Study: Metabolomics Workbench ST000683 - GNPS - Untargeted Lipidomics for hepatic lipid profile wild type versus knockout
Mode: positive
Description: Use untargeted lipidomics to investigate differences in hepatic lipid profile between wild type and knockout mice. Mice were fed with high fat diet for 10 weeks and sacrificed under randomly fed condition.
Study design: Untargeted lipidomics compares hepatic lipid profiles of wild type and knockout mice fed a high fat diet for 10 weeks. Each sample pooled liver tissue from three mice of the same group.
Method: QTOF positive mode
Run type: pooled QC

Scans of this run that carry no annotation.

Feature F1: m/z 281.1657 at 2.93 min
# mass, I
121.0279, 4.5
122.0307, 3.6
123.0344, 5.1
149.0222, 55.8
150.0258, 67.1
151.0281, 100.0
161.0321, 2.2
205.0868, 4.3
206.0894, 9.1
207.0896, 13.5
281.1645, 25.4

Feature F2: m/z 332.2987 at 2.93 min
# mass, I
61.0121, 7.1
123.1176, 4.3
139.1162, 3.6
149.0202, 5.3
149.0579, 6.2
185.1122, 4.2
266.2887, 11.2
267.2667, 21.1
297.2448, 5.0
297.2827, 3.6
314.2807, 18.0
315.1542, 6.5
315.2687, 65.3
332.2973, 100.0

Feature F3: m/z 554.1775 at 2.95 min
# mass, I
207.0307, 11.2
223.0647, 20.2
266.9995, 14.8
281.0524, 18.7
297.0883, 3.9
355.0686, 62.0
371.1003, 100.0
420.1915, 4.8
429.0880, 2.6
503.1097, 3.6
519.1403, 4.0
537.1479, 10.8
537.4355, 8.7
554.1793, 31.4

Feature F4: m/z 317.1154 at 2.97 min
# mass, I
74.0964, 1.6
98.9761, 1.8
135.1181, 2.1
191.0880, 1.9
196.9137, 6.2
216.0323, 2.0
233.1495, 2.1
256.9670, 23.2
256.9980, 2.6
257.1515, 3.0
258.1381, 2.2
282.2480, 3.1
300.1608, 3.2
317.1158, 100.0

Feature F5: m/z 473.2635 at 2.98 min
# mass, I
59.0616, 16.7
88.1103, 0.9
195.0652, 1.4
301.1418, 4.5
390.2339, 1.0
412.9905, 1.3
413.0393, 2.7
413.2098, 4.0
413.2674, 2.0
413.2817, 1.3
415.2697, 2.0
438.2743, 2.7
473.2679, 100.0

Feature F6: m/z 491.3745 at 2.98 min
# mass, I
133.0852, 12.4
362.1835, 26.7
362.2123, 8.0
418.2582, 14.4
448.3019, 9.9
455.3596, 8.0
456.3445, 13.0
474.2643, 10.2
474.3121, 23.0
474.3304, 14.3
474.3568, 14.3
482.8553, 30.8
483.3646, 12.3
491.3712, 100.0

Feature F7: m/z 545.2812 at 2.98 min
# mass, I
144.9454, 2.4
165.0298, 4.9
183.0423, 17.2
229.0028, 30.1
379.1084, 11.9
435.1688, 100.0
485.3942, 3.2
545.2794, 55.8

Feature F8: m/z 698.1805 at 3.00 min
# mass, I
498.1505, 2.2
521.1390, 9.1
550.1758, 2.2
594.1701, 17.1
638.1594, 100.0
638.3041, 3.6
656.1711, 7.0
698.1815, 56.5

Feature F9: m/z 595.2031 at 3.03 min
# mass, I
59.0618, 17.7
88.1147, 2.0
184.0729, 30.6
317.1199, 34.2
535.1127, 7.4
595.2027, 100.0

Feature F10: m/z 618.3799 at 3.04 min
# mass, I
88.0749, 1.5
88.1127, 31.0
411.2970, 1.3
435.1617, 1.5
477.3416, 1.4
498.1483, 1.9
531.2698, 6.2
545.1579, 2.8
557.1979, 1.3
558.1718, 3.9
558.1900, 1.2
559.1689, 25.4
583.4154, 3.3
618.3788, 100.0

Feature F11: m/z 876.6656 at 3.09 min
# mass, I
265.2520, 1.7
575.4924, 2.3
575.5132, 2.1
576.5130, 1.7
577.5239, 71.1
578.5106, 3.1
579.5383, 1.5
602.5333, 4.4
603.5337, 48.8
858.5958, 2.0
859.6287, 5.7
859.6515, 4.0
859.7747, 1.9
876.6639, 100.0

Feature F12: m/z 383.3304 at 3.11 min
# mass, I
59.0629, 1.8
81.0678, 2.1
102.0939, 1.0
145.0982, 1.0
157.1007, 2.6
159.1161, 1.4
201.1647, 1.0
247.2396, 0.9
257.1773, 1.1
301.1404, 32.8
309.2088, 4.8
323.2267, 4.6
366.3276, 1.3
383.3278, 100.0

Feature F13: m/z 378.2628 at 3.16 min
# mass, I
83.0869, 9.5
100.1125, 61.3
151.0959, 13.3
256.9608, 5.2
257.9655, 9.6
337.2801, 6.3
337.2957, 5.4
343.1701, 6.1
343.2314, 12.1
343.3209, 13.3
361.0921, 5.6
361.2977, 22.1
361.3288, 21.6
378.2572, 100.0

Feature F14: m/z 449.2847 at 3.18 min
# mass, I
59.0623, 50.3
104.9936, 7.6
171.1441, 2.9
243.0177, 2.9
307.2445, 8.6
315.2265, 5.0
367.2841, 100.0
372.0980, 4.3
389.2615, 32.5
408.3394, 5.9
432.3313, 2.0

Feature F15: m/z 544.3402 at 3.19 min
# mass, I
184.0728, 16.2
309.2105, 3.0
323.2271, 4.1
383.2453, 3.0
413.3161, 6.6
414.3197, 25.4
424.3072, 5.2
484.1141, 5.8
484.2138, 3.6
485.2641, 9.4
503.3766, 4.4
526.3704, 11.7
527.3393, 3.6
544.3401, 100.0

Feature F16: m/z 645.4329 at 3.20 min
# mass, I
197.1037, 2.1
301.0734, 2.9
301.1410, 100.0
361.1470, 2.3
367.2797, 11.0
585.3824, 2.6
585.4058, 5.9
610.4360, 2.3
645.4357, 55.0

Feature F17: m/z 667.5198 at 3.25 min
# mass, I
309.2095, 16.8
323.2260, 29.0
353.2502, 1.1
383.2448, 6.3
607.4935, 43.6
649.5043, 0.9
667.5142, 100.0

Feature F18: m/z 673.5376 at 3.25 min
# mass, I
329.2417, 100.0
367.2795, 20.9
389.2560, 5.6
400.2693, 2.4
613.4729, 2.9
613.5106, 10.5
614.1666, 3.5
614.1907, 2.3
616.1886, 2.9
638.4727, 2.5
673.5364, 92.2

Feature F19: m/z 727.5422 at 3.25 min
# mass, I
309.2101, 12.8
323.2255, 10.4
383.2475, 5.0
443.2671, 17.4
607.4980, 17.5
667.5159, 100.0
727.5422, 10.8

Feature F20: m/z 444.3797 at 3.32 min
# mass, I
59.0624, 28.8
185.1160, 4.8
301.1394, 2.5
309.2112, 2.1
310.2114, 7.0
323.2266, 12.8
324.2292, 38.4
383.2638, 2.8
384.0142, 1.9
384.2452, 5.6
384.2587, 6.1
409.3751, 5.4
427.3718, 8.1
444.3763, 100.0

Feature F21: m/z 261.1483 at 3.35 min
# mass, I
67.0584, 5.1
98.9749, 100.0
99.9783, 17.5
140.0023, 36.6
141.0090, 24.8
158.9948, 10.5
159.0313, 24.9
159.9986, 30.4
160.0331, 34.4
200.0216, 11.8
201.0229, 20.7
226.1567, 6.3
226.1843, 12.6
244.1070, 9.8

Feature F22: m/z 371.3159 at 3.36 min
# mass, I
57.0725, 8.9
59.0625, 41.4
88.1136, 7.8
111.0432, 17.8
129.0549, 45.0
147.0651, 15.6
197.1048, 7.6
241.1758, 13.2
259.1919, 19.9
311.0220, 9.6
311.2905, 28.0
312.3055, 100.0
354.2820, 10.2
354.3464, 12.8

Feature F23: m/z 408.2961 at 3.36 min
# mass, I
57.0703, 2.3
71.0867, 3.6
81.0713, 2.3
113.1313, 3.2
136.0420, 5.5
149.0229, 100.0
149.1331, 3.0
167.0321, 12.8
221.1764, 2.4
261.1494, 3.0
279.1578, 8.3
349.2431, 4.1
391.2820, 64.6
408.2922, 42.1

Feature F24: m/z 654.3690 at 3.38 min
# mass, I
353.1877, 4.6
581.2765, 10.2
637.3322, 100.0

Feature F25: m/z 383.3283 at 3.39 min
# mass, I
81.0694, 2.1
102.0897, 0.8
104.9864, 1.3
107.0872, 1.1
135.1137, 1.1
141.0796, 2.0
142.0755, 0.9
301.1414, 33.5
322.9915, 2.1
323.2269, 19.1
323.2554, 0.9
324.2267, 0.7
365.3192, 1.0
383.3309, 100.0

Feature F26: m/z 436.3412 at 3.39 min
# mass, I
59.0657, 11.7
88.1161, 16.6
149.0210, 38.2
217.0472, 14.9
261.0472, 20.4
261.1514, 12.3
262.0440, 12.3
279.1661, 16.9
353.2212, 19.0
377.1240, 100.0
391.2789, 56.8
418.3615, 51.8
419.3649, 25.9
419.3913, 31.1

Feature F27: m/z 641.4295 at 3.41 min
# mass, I
203.1400, 4.3
219.1730, 100.0
301.1404, 25.4
330.9721, 2.2
363.2545, 36.4
624.4047, 3.8
641.4224, 70.6

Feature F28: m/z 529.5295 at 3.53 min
# mass, I
256.2627, 100.0
529.5289, 61.1

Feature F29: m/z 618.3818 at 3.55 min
# mass, I
88.1119, 13.2
411.3094, 3.3
425.3425, 2.1
439.3070, 2.4
499.1478, 2.7
500.1466, 2.3
506.1834, 2.0
531.2747, 2.0
545.1539, 2.8
558.1712, 4.7
559.1679, 31.5
601.4078, 1.9
603.1609, 1.9
618.3796, 100.0

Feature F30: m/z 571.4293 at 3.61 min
# mass, I
89.0596, 3.7
133.0853, 6.5
177.1111, 5.0
221.1367, 2.5
341.3436, 2.4
385.3732, 1.9
413.2626, 7.3
428.2613, 1.7
436.7776, 2.2
554.4059, 2.3
562.9147, 24.6
563.4155, 7.0
564.3516, 1.6
571.4288, 100.0

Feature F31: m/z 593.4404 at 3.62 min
# mass, I
89.0593, 2.8
133.0851, 5.4
177.1107, 3.4
221.1370, 3.0
243.1526, 1.3
265.1684, 1.4
341.3350, 1.3
458.7859, 2.9
576.3582, 2.1
576.3979, 1.3
584.9307, 18.4
585.4304, 8.0
591.5530, 1.9
593.4408, 100.0

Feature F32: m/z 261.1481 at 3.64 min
# mass, I
98.9771, 100.0
99.9796, 37.6
140.0016, 29.6
140.9972, 10.9
141.0075, 16.1
141.0421, 16.9
159.0005, 9.7
159.0398, 17.8
159.9999, 6.9
160.0385, 27.3
200.0532, 20.7
201.0134, 18.7
201.0577, 18.7
202.1151, 13.0

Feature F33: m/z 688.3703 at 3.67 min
# mass, I
105.0704, 7.8
149.0233, 14.6
279.1575, 11.5
280.1627, 6.5
285.1702, 11.2
391.2835, 28.2
392.2886, 24.2
393.2921, 32.7
431.2301, 33.5
483.1934, 7.6
549.2689, 16.2
551.2886, 51.8
671.3393, 68.0
688.3724, 100.0

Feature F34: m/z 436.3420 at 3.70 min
# mass, I
149.0224, 14.8
195.1251, 3.5
217.0527, 4.0
261.0422, 10.8
279.1570, 4.5
377.1253, 16.6
377.1433, 7.3
391.2901, 14.0
401.2177, 4.2
401.3415, 5.4
418.3766, 4.3
419.3177, 6.7
419.3707, 43.4
436.3443, 100.0

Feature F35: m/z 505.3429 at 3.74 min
# mass, I
59.0621, 7.5
89.0606, 10.8
133.0858, 16.5
177.1126, 9.8
341.3483, 7.2
362.2209, 14.6
370.7320, 7.9
392.2868, 8.0
446.3788, 5.9
447.3754, 33.9
488.3649, 12.1
496.8755, 100.0
497.3755, 9.7
505.3384, 47.3

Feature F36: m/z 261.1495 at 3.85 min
# mass, I
98.9748, 100.0
99.9787, 24.8
140.0017, 20.5
141.0074, 14.9
141.0468, 24.9
142.0863, 10.0
158.9956, 22.4
159.0322, 34.3
159.9986, 15.9
160.0335, 25.2
201.0579, 37.5
243.1437, 9.8
244.1137, 9.8
261.1509, 10.1

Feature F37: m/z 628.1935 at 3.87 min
# mass, I
207.0337, 6.0
223.0624, 20.9
241.0757, 3.0
266.9977, 16.6
281.0511, 21.3
297.0821, 6.0
341.0169, 16.1
355.0700, 87.5
371.1006, 100.0
429.0871, 14.7
445.1224, 27.4
593.1517, 8.5
611.1599, 3.4
628.1929, 82.3

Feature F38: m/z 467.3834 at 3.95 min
# mass, I
59.0634, 15.1
88.1098, 1.8
135.0819, 2.0
139.0742, 1.4
189.1427, 1.6
239.2366, 1.8
324.1805, 1.6
355.1024, 1.6
384.2403, 2.3
432.3323, 1.8
449.3683, 1.8
449.4131, 4.1
450.3728, 6.7
467.3795, 100.0

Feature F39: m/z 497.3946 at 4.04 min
# mass, I
59.0632, 16.5
184.0720, 5.8
219.0869, 1.6
261.0381, 2.8
377.1310, 6.8
413.2666, 2.1
414.2599, 2.1
415.2654, 5.0
420.3572, 5.5
437.1218, 1.9
437.3084, 5.5
462.3757, 5.9
479.3231, 2.3
497.3911, 100.0

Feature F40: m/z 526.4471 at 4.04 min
# mass, I
88.1134, 35.8
184.0736, 1.1
185.0726, 0.9
327.1982, 1.6
337.2871, 1.3
385.2666, 1.4
413.2680, 1.4
449.3206, 0.9
491.3663, 3.1
491.4066, 1.0
491.4279, 1.8
508.3011, 2.8
509.3929, 2.5
526.4467, 100.0

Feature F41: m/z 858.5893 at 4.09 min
# mass, I
184.0715, 5.0
359.2586, 10.3
385.2739, 12.1
798.5279, 1.2
823.4835, 1.4
840.5652, 0.8
841.5025, 5.3
858.5850, 100.0

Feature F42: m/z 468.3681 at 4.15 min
# mass, I
107.0858, 3.6
115.0589, 3.2
135.0799, 100.0
195.1060, 2.2
283.1781, 9.3
391.3218, 29.6
433.3339, 3.8
450.2727, 2.2
451.3422, 17.9
451.3738, 6.0
468.3750, 73.6

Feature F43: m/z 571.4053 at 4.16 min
# mass, I
149.0734, 3.0
261.1267, 1.6
293.2859, 1.4
322.3028, 0.9
364.3209, 6.9
383.3144, 1.3
413.2593, 3.3
413.2875, 0.9
441.3511, 40.6
553.4042, 22.1
569.5919, 1.2
571.3975, 100.0

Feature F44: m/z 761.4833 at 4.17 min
# mass, I
179.1050, 3.1
184.0721, 20.5
185.0829, 2.3
219.1738, 61.0
301.1417, 2.3
309.2466, 2.7
310.2429, 3.7
602.5043, 3.5
699.5178, 2.9
701.4125, 3.3
743.5165, 2.2
744.4373, 7.2
744.4929, 4.3
761.4914, 100.0

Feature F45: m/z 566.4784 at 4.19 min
# mass, I
88.1124, 21.1
175.1229, 2.0
287.2656, 1.6
311.2963, 1.7
369.3522, 68.8
391.2783, 1.4
479.3692, 3.7
479.3951, 1.7
548.3802, 1.8
549.3866, 2.7
566.4742, 100.0

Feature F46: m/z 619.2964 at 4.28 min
# mass, I
117.0100, 1.7
305.0960, 1.0
417.2244, 1.3
463.1823, 0.8
507.1629, 1.2
533.2247, 1.9
560.1712, 3.8
563.2339, 4.2
589.2750, 5.5
589.2985, 4.9
617.3211, 1.1
619.2928, 100.0

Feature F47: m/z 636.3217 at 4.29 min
# mass, I
563.2327, 2.2
589.2812, 8.9
619.2941, 100.0
636.3175, 13.5

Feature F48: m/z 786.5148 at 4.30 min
# mass, I
59.0630, 4.2
184.0724, 48.1
335.2570, 92.7
337.2743, 100.0
396.3047, 5.0
597.4993, 3.2
645.4753, 3.1
751.4647, 3.3
751.5039, 10.1
768.5650, 5.6
769.5024, 50.1

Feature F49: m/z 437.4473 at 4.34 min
# mass, I
88.1133, 30.2
149.0214, 5.5
150.0214, 4.6
217.0554, 19.1
261.0435, 35.7
279.0495, 6.4
350.3409, 8.2
354.2158, 7.0
377.1281, 100.0
377.2748, 83.9
378.1347, 7.7
396.2870, 5.5
420.3239, 15.2
437.4459, 29.7

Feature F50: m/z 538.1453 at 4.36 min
# mass, I
59.0626, 6.3
142.0244, 4.3
207.0322, 48.2
223.0628, 100.0
225.0416, 3.2
281.0508, 87.6
297.0830, 10.6
299.0623, 18.4
341.0107, 2.5
397.3755, 12.4
480.2612, 4.9
503.1116, 11.8
521.1179, 46.6
538.1421, 43.5

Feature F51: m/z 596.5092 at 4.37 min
# mass, I
89.0585, 1.4
119.0824, 1.3
133.0843, 2.4
177.1129, 2.3
327.1983, 1.5
341.3357, 1.4
491.4276, 1.6
536.2686, 3.1
561.4541, 2.6
561.4990, 1.5
579.3908, 4.5
579.4151, 1.9
579.4786, 31.3
596.5102, 100.0

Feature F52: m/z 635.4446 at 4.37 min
# mass, I
59.0625, 4.4
175.1191, 0.6
197.1014, 0.5
245.1382, 0.7
292.2320, 1.0
499.1410, 1.3
558.1312, 0.7
573.1575, 0.9
617.1406, 0.9
617.4229, 0.7
618.1631, 0.7
618.2010, 2.1
618.4282, 4.7
635.4415, 100.0

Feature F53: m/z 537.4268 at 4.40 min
# mass, I
59.0626, 12.7
74.0998, 0.8
88.1119, 0.9
207.0296, 1.8
207.0452, 1.0
223.0612, 7.4
263.1746, 1.5
281.0404, 2.7
281.0536, 7.1
281.1666, 1.5
282.0489, 1.2
503.1152, 2.1
521.1112, 6.2
537.4241, 100.0

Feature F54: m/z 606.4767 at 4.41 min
# mass, I
104.1091, 4.8
184.0733, 17.1
334.2411, 67.9
352.2520, 59.9
570.4483, 25.9
570.4804, 7.0
588.4602, 100.0
589.4919, 4.8

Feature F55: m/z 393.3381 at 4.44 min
# mass, I
71.0876, 4.6
93.0714, 5.6
113.1368, 5.8
137.0950, 27.4
149.0230, 98.0
150.0252, 100.0
151.0285, 59.5
167.0350, 12.1
168.0367, 10.3
169.0390, 9.1
262.1496, 3.3
263.1525, 4.1
280.1645, 10.2
281.1670, 15.4

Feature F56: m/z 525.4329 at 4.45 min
# mass, I
59.0618, 26.3
85.1029, 1.5
88.1094, 2.6
184.0727, 18.2
185.0748, 3.3
405.2307, 1.6
405.2477, 1.6
412.2645, 3.2
413.2796, 3.2
484.3507, 2.6
507.3577, 4.5
507.3771, 4.5
508.3028, 6.0
525.4275, 100.0

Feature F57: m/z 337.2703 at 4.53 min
# mass, I
59.0631, 100.0
254.1508, 2.5
279.0818, 3.7
295.1781, 2.1
337.2727, 38.5

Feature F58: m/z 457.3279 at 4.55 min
# mass, I
59.0624, 2.0
88.1116, 1.4
155.0373, 1.2
173.0469, 2.6
177.0873, 1.3
180.9761, 1.3
285.1616, 3.7
314.1522, 1.7
323.2442, 3.5
397.2942, 19.3
416.2728, 2.0
429.3401, 2.0
440.3438, 5.1
457.3286, 100.0

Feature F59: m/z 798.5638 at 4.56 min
# mass, I
149.0227, 4.8
184.0723, 17.0
391.2831, 20.7
657.4918, 1.8
657.5179, 2.0
780.5551, 81.9
798.5580, 100.0

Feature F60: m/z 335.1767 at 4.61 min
# mass, I
149.0234, 4.9
159.0809, 4.2
205.0412, 7.1
215.1497, 4.9
223.0485, 3.3
243.1770, 22.3
251.1218, 3.5
252.1368, 15.2
252.2037, 7.0
271.2073, 20.2
277.1434, 5.5
279.1178, 6.4
283.1498, 3.6
335.1778, 100.0

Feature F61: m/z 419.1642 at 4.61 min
# mass, I
57.0729, 4.9
71.0871, 16.9
85.1024, 10.8
127.1479, 15.2
147.1164, 2.8
149.0226, 81.8
167.0347, 8.2
273.2104, 2.7
275.1640, 18.9
293.1721, 17.5
337.1787, 5.2
362.1008, 3.1
363.1045, 3.4
419.1644, 100.0

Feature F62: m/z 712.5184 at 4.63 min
# mass, I
88.1141, 13.0
89.1198, 0.7
512.2031, 1.7
621.2933, 2.5
621.3243, 3.8
652.1301, 7.1
677.4674, 1.3
677.5042, 3.3
694.3692, 5.3
694.5217, 2.0
695.3942, 1.3
712.5081, 100.0

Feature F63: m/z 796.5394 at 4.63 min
# mass, I
158.0912, 1.9
175.1185, 64.6
176.1199, 16.4
184.0731, 8.8
337.2741, 4.1
338.2744, 2.6
361.2721, 2.9
362.2782, 1.6
623.5038, 6.9
655.5018, 2.2
737.4661, 2.2
737.4885, 1.5
778.5286, 7.7
796.5396, 100.0

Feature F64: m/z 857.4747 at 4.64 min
# mass, I
184.0716, 1.2
237.1163, 1.2
335.2568, 1.4
336.2615, 1.3
455.1853, 7.0
479.1745, 1.3
479.1965, 2.0
503.1874, 13.2
599.5101, 2.3
664.4984, 2.2
672.5091, 2.2
797.4196, 6.1
797.4435, 2.7
857.4652, 100.0

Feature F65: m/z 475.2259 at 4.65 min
# mass, I
147.0200, 7.7
148.0225, 3.8
149.0247, 2.6
166.0367, 2.7
210.9903, 4.7
229.0022, 3.6
305.0424, 2.2
361.0954, 5.7
363.1041, 4.7
363.1977, 3.0
417.1530, 7.1
418.1599, 26.2
419.1659, 100.0
475.2291, 85.2

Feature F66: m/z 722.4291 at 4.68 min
# mass, I
101.1084, 2.0
102.1284, 30.5
509.1847, 5.4
565.2480, 3.9
621.3106, 66.4
722.4269, 100.0

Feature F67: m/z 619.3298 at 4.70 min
# mass, I
560.1736, 100.0
565.2610, 60.3

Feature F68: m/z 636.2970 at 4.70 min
# mass, I
89.0621, 5.7
335.1791, 9.8
339.2768, 4.9
509.1962, 4.5
565.2383, 19.0
565.2650, 14.3
601.4597, 19.6
619.4496, 10.0
619.4725, 6.6
619.5006, 6.6
621.3044, 100.0
622.3247, 25.0

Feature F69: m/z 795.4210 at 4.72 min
# mass, I
175.1191, 100.0
337.2745, 18.3
339.2906, 2.3
361.2737, 11.2
735.2535, 3.8
795.4200, 55.5

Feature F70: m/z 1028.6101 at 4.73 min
# mass, I
407.3535, 2.3
408.3536, 2.1
509.1888, 4.4
565.2499, 7.9
621.3104, 100.0
638.3383, 37.2
1028.6130, 17.2

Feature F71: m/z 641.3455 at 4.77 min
# mass, I
455.1271, 2.5
456.1312, 2.3
511.1918, 8.8
512.1926, 13.7
567.2535, 4.6
568.2552, 14.4
623.3160, 4.0
624.3194, 100.0
641.3455, 22.8

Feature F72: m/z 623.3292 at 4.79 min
# mass, I
223.0513, 14.1
224.0542, 11.2
272.2068, 7.7
279.1145, 7.9
280.1197, 10.1
336.1815, 10.2
337.1840, 8.9
454.1278, 19.1
455.1305, 23.2
509.1895, 7.7
510.1889, 45.4
511.1907, 100.0
566.2538, 17.6
567.2521, 82.6

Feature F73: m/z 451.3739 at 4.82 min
# mass, I
59.0628, 100.0
141.1622, 20.8
177.0913, 31.3
191.1052, 29.2
251.1622, 29.9
261.1888, 21.2
265.1865, 33.0
279.1918, 22.4
289.2139, 19.6
321.2408, 46.6
335.2502, 19.6
391.3177, 56.9
433.3610, 22.8
433.4114, 30.8

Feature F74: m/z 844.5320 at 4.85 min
# mass, I
184.0739, 10.3
551.4360, 4.7
661.4801, 79.0
785.4702, 100.0
786.6015, 3.4
826.5995, 12.2

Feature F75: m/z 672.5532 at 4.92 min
# mass, I
335.2336, 12.4
353.2499, 57.9
371.2596, 76.9
385.2775, 7.9
389.2700, 100.0
394.3000, 9.1
399.2466, 7.7
432.3117, 11.0
614.1751, 7.2
637.4761, 14.7
654.5574, 7.2
655.3231, 10.8
655.4578, 8.1
655.5201, 23.6

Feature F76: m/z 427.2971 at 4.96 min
# mass, I
135.0806, 17.2
151.0714, 7.6
163.0763, 5.0
165.0913, 15.7
171.0552, 58.2
177.0808, 9.7
189.0580, 8.5
336.2636, 8.2
367.3263, 4.3
371.2285, 4.3
383.1695, 9.9
392.3213, 6.7
409.3568, 27.4
410.3330, 100.0

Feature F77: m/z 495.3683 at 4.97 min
# mass, I
59.0639, 4.7
125.0598, 6.9
153.0534, 12.4
251.2022, 3.0
301.1370, 5.6
363.3136, 7.4
381.3235, 4.6
391.3576, 6.2
413.2657, 75.4
419.3542, 97.0
435.3378, 6.1
477.2378, 7.6
477.4388, 4.5
495.3707, 100.0

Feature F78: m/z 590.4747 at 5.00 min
# mass, I
124.0054, 2.6
247.2042, 2.9
291.2169, 4.3
334.2360, 16.0
352.2487, 29.9
367.3316, 6.1
385.3559, 1.6
447.2471, 1.8
555.4415, 3.9
572.4577, 6.3
572.4878, 4.0
573.3936, 10.7
573.4427, 3.3
590.4782, 100.0

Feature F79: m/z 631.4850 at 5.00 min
# mass, I
59.0622, 4.7
301.1562, 1.8
366.3304, 2.0
443.3643, 17.0
468.4194, 3.5
482.4557, 3.5
525.1569, 1.8
555.4266, 4.4
572.3622, 3.8
573.4167, 4.1
573.4554, 1.9
614.1581, 2.6
614.2001, 1.3
631.4852, 100.0

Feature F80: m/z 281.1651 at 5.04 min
# mass, I
121.0301, 4.2
122.0329, 3.3
123.0343, 4.0
149.0213, 57.6
150.0257, 80.4
151.0277, 100.0
205.0864, 4.5
206.0879, 6.9
207.0919, 20.0
281.1665, 24.5

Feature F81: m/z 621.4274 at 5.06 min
# mass, I
213.1634, 1.3
215.1438, 1.3
223.0532, 4.3
241.0630, 1.3
271.2061, 3.7
279.1147, 4.8
335.1748, 4.1
433.1581, 1.9
453.1223, 6.6
509.1880, 22.8
561.3355, 2.3
565.2465, 14.9
603.4169, 1.2
621.4255, 100.0

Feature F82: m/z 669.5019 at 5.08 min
# mass, I
59.0627, 4.1
404.3598, 1.3
481.3825, 23.3
519.3408, 1.5
593.4377, 12.0
609.3738, 2.2
611.4401, 3.8
611.4626, 1.8
616.1851, 1.5
616.4821, 1.6
634.5104, 2.6
652.3833, 23.0
653.4468, 2.7
669.4931, 100.0

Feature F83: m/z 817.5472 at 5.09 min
# mass, I
163.1115, 4.5
184.0743, 1.3
219.1743, 8.3
470.2258, 2.0
576.2693, 12.2
632.3351, 22.5
688.3956, 51.9
744.4585, 13.2
759.5761, 3.1
800.5213, 4.5
817.5471, 100.0

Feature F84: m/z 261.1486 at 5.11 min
# mass, I
98.9746, 100.0
99.9791, 34.8
116.9891, 13.9
140.0023, 35.1
141.0063, 18.4
141.0388, 12.2
158.9956, 44.4
159.0363, 34.1
159.9998, 19.6
160.0357, 19.6
201.0596, 7.0
202.0731, 14.7
226.1877, 11.6
244.1600, 24.2

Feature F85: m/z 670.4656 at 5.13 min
# mass, I
119.0838, 9.2
239.2332, 6.6
281.1368, 4.2
353.2616, 4.2
355.2886, 4.7
367.2836, 6.1
373.3557, 3.8
385.3001, 35.5
481.3898, 8.9
501.3581, 13.8
519.3534, 14.6
519.3679, 26.1
635.4645, 4.2
653.4619, 100.0

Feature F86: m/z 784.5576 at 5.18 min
# mass, I
184.0731, 7.3
261.2206, 1.8
313.2718, 7.5
335.2581, 2.9
511.2975, 1.6
573.4858, 4.1
591.4777, 1.3
591.5060, 2.9
599.5034, 22.1
643.4686, 6.5
643.5377, 1.3
766.5302, 2.5
766.5644, 1.0
784.5668, 100.0

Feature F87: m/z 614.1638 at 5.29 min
# mass, I
207.0305, 22.9
223.0639, 24.9
281.0515, 64.8
282.0483, 34.4
283.0477, 89.5
297.0826, 41.3
298.0862, 17.0
299.0778, 70.4
355.0704, 68.6
356.0735, 38.4
357.0690, 100.0
496.1597, 11.5
555.1636, 25.2
597.1399, 36.0

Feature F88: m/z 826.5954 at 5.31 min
# mass, I
184.0730, 15.9
624.5027, 1.3
626.5074, 3.5
643.4682, 2.5
643.5226, 1.4
767.4390, 2.0
767.4684, 1.8
768.5619, 1.4
808.5820, 65.0
809.5272, 2.2
809.5695, 1.5
826.5888, 100.0

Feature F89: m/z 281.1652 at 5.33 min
# mass, I
121.0289, 4.2
122.0339, 3.7
123.0357, 2.8
149.0226, 63.0
150.0263, 84.6
151.0286, 100.0
205.0909, 2.4
206.0888, 7.2
207.0914, 18.2
239.1510, 3.4
281.1660, 24.5

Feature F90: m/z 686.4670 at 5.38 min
# mass, I
113.1330, 2.4
149.0230, 25.4
167.0359, 6.0
205.0836, 6.8
279.1582, 28.7
391.2825, 100.0
408.3155, 4.2
545.4615, 6.0
571.4762, 2.5
651.5026, 2.5
686.4715, 12.7

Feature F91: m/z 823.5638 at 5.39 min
# mass, I
86.0599, 1.1
184.0741, 3.7
185.0755, 1.0
339.2864, 5.5
387.2886, 3.4
623.5013, 44.2
624.5009, 1.4
624.5207, 1.2
638.5197, 1.0
736.4222, 1.7
736.4553, 2.5
805.5505, 2.6
806.5270, 20.8
823.5578, 100.0
